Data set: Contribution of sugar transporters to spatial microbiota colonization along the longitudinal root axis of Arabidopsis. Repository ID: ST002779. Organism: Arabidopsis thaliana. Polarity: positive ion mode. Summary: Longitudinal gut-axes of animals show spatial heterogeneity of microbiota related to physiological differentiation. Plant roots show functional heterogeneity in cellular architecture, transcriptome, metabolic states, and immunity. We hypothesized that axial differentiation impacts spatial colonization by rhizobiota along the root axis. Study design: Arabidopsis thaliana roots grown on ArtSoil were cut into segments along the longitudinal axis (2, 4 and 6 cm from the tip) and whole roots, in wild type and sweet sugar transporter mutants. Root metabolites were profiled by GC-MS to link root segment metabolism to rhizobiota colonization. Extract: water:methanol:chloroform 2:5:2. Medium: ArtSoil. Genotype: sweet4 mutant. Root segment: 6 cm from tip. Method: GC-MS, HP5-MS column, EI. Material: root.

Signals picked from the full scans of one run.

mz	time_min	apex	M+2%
115.0	8.42	6.6e3	-
119.0	8.42	6.4e3	-
113.1	8.44	3.7e3	-
100.0	8.44	2.6e3	-
144.0	8.44	1.8e3	-
116.0	8.45	8.0e3	-
146.0	8.45	2.6e3	-
71.1	8.45	1.0e4	-
99.1	8.45	3.7e3	-
141.1	8.45	3.0e3	-
155.1	8.45	1.8e3	-
132.0	8.46	1.1e4	-
84.1	8.46	3.7e3	-
129.0	8.46	6.1e3	-
145.0	8.46	3.8e3	-
66.9	8.46	2.5e3	-
157.0	8.46	2.0e3	-
109.0	8.46	1.6e3	-
173.0	8.46	1.4e3	-
228.0	8.48	6.0e3	8
70.1	8.49	4.2e3	-
98.0	8.49	3.4e3	-
125.0	8.49	2.9e3	-
211.1	8.50	2.4e3	-
171.0	8.50	3.5e3	-
205.0	8.50	1.3e3	-
82.0	8.52	1.4e3	-
186.0	8.52	3.0e3	-
262.1	8.57	7.1e3	-
114.0	8.57	4.4e3	-
116.0	8.57	2.1e3	-
158.0	8.57	1.7e3	-
133.0	8.57	1.2e4	-
117.0	8.57	5.0e3	-
87.0	8.57	4.3e3	-
172.0	8.57	3.4e3	-
188.0	8.57	2.6e3	-
263.1	8.57	2.2e3	-
144.0	8.57	2.0e3	-
87.9	8.57	1.9e3	-
